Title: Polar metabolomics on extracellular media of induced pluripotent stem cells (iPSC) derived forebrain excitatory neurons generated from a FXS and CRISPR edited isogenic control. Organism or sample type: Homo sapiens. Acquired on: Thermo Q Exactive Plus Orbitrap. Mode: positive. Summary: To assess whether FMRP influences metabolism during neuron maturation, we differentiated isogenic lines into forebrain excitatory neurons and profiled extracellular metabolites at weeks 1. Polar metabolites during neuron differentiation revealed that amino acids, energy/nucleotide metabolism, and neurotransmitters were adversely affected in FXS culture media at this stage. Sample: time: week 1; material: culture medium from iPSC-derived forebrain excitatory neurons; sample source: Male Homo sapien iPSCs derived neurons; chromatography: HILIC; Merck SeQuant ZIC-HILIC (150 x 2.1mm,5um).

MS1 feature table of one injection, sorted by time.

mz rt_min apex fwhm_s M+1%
140.082 0.07 5.1e5 122 -
136.087 0.07 4.3e5 122 -
158.118 0.07 4.1e5 115 -
163.098 0.07 2.8e5 122 -
149.082 0.07 2.3e5 122 -
202.109 0.07 9.6e4 121 -
192.124 0.12 2.9e4 10 -
108.069 0.15 4.1e4 60 -
196.133 0.22 3.2e4 22 -
159.076 0.22 2.9e4 9 -
110.097 0.27 1.6e5 124 -
121.076 0.27 1.4e5 99 -
277.095 0.27 4.7e4 7 -
173.071 0.27 3.1e4 16 -
203.093 0.27 2.8e4 13 -
174.149 0.27 2.5e4 12 -
208.023 0.29 8.8e4 35 -
182.129 0.29 3.9e4 25 -
83.086 0.29 3.6e4 13 -
152.118 0.29 3.6e4 28 -
272.185 0.29 2.9e4 15 -
84.064 0.32 3.5e4 28 -
149.107 0.32 3.4e4 49 -
106.087 0.34 2.1e5 113 -
269.211 0.34 2.8e4 15 -
137.090 0.34 2.8e4 9 -
394.352 0.34 2.7e4 13 -
191.085 0.39 5.5e4 112 -
133.101 0.39 3.9e4 17 -
336.133 0.39 3.3e4 26 -
130.123 0.41 4.2e5 23 -
254.175 0.41 3.4e4 15 -
126.075 0.44 4.3e4 100 -
145.108 0.44 3.5e4 38 -
149.096 0.44 3.2e4 9 -
158.986 0.44 3.1e4 12 -
164.118 0.46 4.1e4 58 -
309.148 0.49 3.0e4 13 -
101.116 0.51 3.9e4 16 -
190.134 0.51 2.7e4 7 -
168.113 0.53 1.0e5 119 -
158.093 0.53 4.2e4 44 -
109.040 0.53 3.5e4 26 -
175.087 0.53 3.2e4 13 -
162.066 0.53 3.1e4 9 -
179.082 0.53 3.1e4 17 -
181.134 0.53 3.0e4 9 -
212.106 0.56 4.6e4 32 -
223.119 0.56 4.2e4 32 -
141.085 0.56 3.4e4 12 -
157.989 0.56 3.4e4 20 -
74.099 0.56 3.3e4 16 -
190.097 0.56 2.8e4 10 -
217.155 0.56 2.6e4 13 -
128.144 0.58 2.5e4 12 -
169.142 0.61 3.9e4 33 -
101.060 0.61 3.2e4 19 -
186.087 0.61 3.1e4 12 -
114.128 0.66 3.2e5 121 -
131.061 0.66 8.6e4 63 -
223.075 0.66 4.2e4 38 -
225.123 0.66 4.1e4 15 -
178.036 0.66 3.6e4 25 -
134.118 0.66 3.4e4 12 -
161.092 0.66 3.2e4 10 -
113.035 0.66 3.0e4 31 -
86.097 0.68 4.6e5 38 6
152.107 0.68 4.3e4 38 -
170.073 0.68 3.8e4 10 -
116.090 0.68 3.3e4 29 -
141.983 0.68 3.2e4 13 -
175.090 0.68 2.7e4 12 -
296.051 0.70 4.5e4 97 -
230.139 0.70 4.1e4 16 -
194.137 0.70 4.1e4 52 -
184.064 0.70 2.9e4 22 -
228.007 0.73 3.6e4 20 -
112.112 0.75 2.2e5 122 -
170.129 0.75 4.4e4 87 -
177.139 0.75 4.0e4 36 -
208.170 0.75 3.1e4 22 -
208.023 0.78 6.8e4 63 -
212.085 0.78 3.9e4 17 -
123.075 0.78 3.2e4 17 -
149.096 0.78 3.0e4 29 -
193.002 0.78 2.9e4 16 -
182.118 0.80 3.8e4 47 -
217.105 0.80 3.3e4 9 -
89.060 0.80 3.2e4 12 -
112.040 0.83 3.4e4 25 -
173.092 0.83 2.6e4 19 -
138.066 0.85 2.2e5 122 -
149.074 0.85 3.5e4 39 -
101.060 0.85 3.3e4 13 -
126.111 0.87 3.1e4 13 -
88.051 0.87 2.8e4 33 -
186.087 0.87 2.6e4 15 -
150.027 0.87 2.5e4 12 -
134.118 0.92 4.7e4 13 -
162.066 0.92 4.6e4 16 -
175.087 0.92 3.9e4 22 -
84.064 0.92 3.4e4 13 -
140.107 0.92 3.2e4 9 -
158.986 0.92 3.0e4 19 -
85.077 0.95 3.2e5 121 -
215.158 0.95 4.3e4 87 -
190.097 0.95 4.1e4 25 -
134.097 0.95 3.1e4 9 -
182.129 0.95 3.0e4 12 -
244.098 0.95 2.6e4 13 -
297.221 0.97 4.3e4 31 -
221.074 0.97 3.6e4 22 -
210.124 0.97 3.4e4 26 -
133.101 0.97 3.3e4 38 -
126.128 0.97 3.3e4 19 -
130.163 1.00 6.7e4 29 -
111.044 1.00 4.1e4 35 -
178.061 1.00 3.9e4 36 -
335.158 1.00 3.4e4 33 -
107.967 1.00 3.1e4 13 -
206.067 1.02 3.5e4 49 -
99.092 1.04 2.0e5 119 -
141.102 1.04 1.8e5 121 -
123.092 1.04 1.4e5 119 -
168.076 1.04 1.2e5 90 -
199.152 1.04 6.5e4 86 -
251.054 1.04 5.6e4 71 -
176.082 1.04 5.2e4 112 -
159.077 1.04 4.9e4 90 -
123.081 1.04 4.5e4 35 -
146.071 1.04 4.5e4 12 -
152.118 1.04 4.3e4 41 -
225.123 1.04 4.2e4 15 -
152.093 1.04 4.1e4 29 -
147.092 1.04 4.0e4 47 -
137.090 1.04 3.7e4 83 -
206.117 1.04 3.7e4 15 -
157.061 1.04 3.6e4 16 -
174.055 1.04 3.6e4 17 -
184.133 1.04 3.4e4 36 -
109.040 1.04 3.3e4 19 -
141.139 1.04 3.3e4 10 -
177.066 1.04 3.0e4 16 -
127.062 1.04 2.9e4 10 -
105.074 1.04 2.9e4 16 -
83.086 1.07 4.0e4 57 -
130.164 1.09 8.7e4 28 -
130.155 1.09 6.8e4 20 -
131.156 1.09 5.7e4 38 -
178.086 1.09 3.3e4 25 -
212.106 1.12 4.2e4 16 -
209.103 1.12 3.8e4 58 -
143.118 1.14 1.2e5 121 -
198.124 1.14 4.3e4 71 -
283.165 1.14 4.0e4 93 -
73.085 1.14 3.8e4 57 -
113.035 1.14 2.9e4 12 -
122.071 1.17 3.5e5 124 9
177.033 1.17 4.5e4 60 -
189.123 1.17 3.4e4 49 -
438.379 1.17 2.6e4 9 -
164.071 1.19 3.4e4 17 -
550.628 1.19 3.3e4 28 -
183.078 1.19 3.0e4 16 -
209.201 1.21 4.8e4 29 -
128.144 1.21 3.2e4 13 -
125.082 1.26 1.9e5 121 -
126.103 1.26 1.5e5 122 -
210.079 1.26 4.2e4 54 -
132.089 1.26 4.1e4 42 -
180.088 1.26 3.7e4 36 -
149.096 1.26 3.7e4 33 -
163.075 1.26 3.7e4 68 -
203.093 1.26 3.6e4 9 -
101.060 1.26 3.3e4 6 -
134.118 1.29 4.1e4 45 -
171.076 1.29 3.5e4 55 -
112.059 1.29 3.4e4 26 -
182.129 1.29 3.3e4 45 -
149.060 1.31 3.1e4 12 -
72.081 1.33 5.1e5 9 -
164.082 1.33 1.4e5 121 -
163.087 1.33 4.9e4 77 -
388.342 1.33 4.3e4 47 -
164.118 1.33 3.3e4 23 -
147.080 1.33 3.2e4 20 -
223.075 1.33 3.2e4 9 -
232.154 1.33 2.9e4 10 -
208.144 1.33 2.6e4 25 -
152.082 1.36 2.1e5 122 -
146.118 1.36 1.6e5 87 -
87.092 1.36 1.5e5 124 -
156.113 1.36 4.4e4 92 -
142.061 1.36 4.3e4 61 -
178.114 1.36 4.0e4 12 -
179.082 1.36 3.2e4 25 -
119.061 1.36 3.0e4 19 -
113.060 1.38 1.6e5 125 -
167.093 1.38 1.3e5 121 -
197.103 1.38 4.2e4 96 -
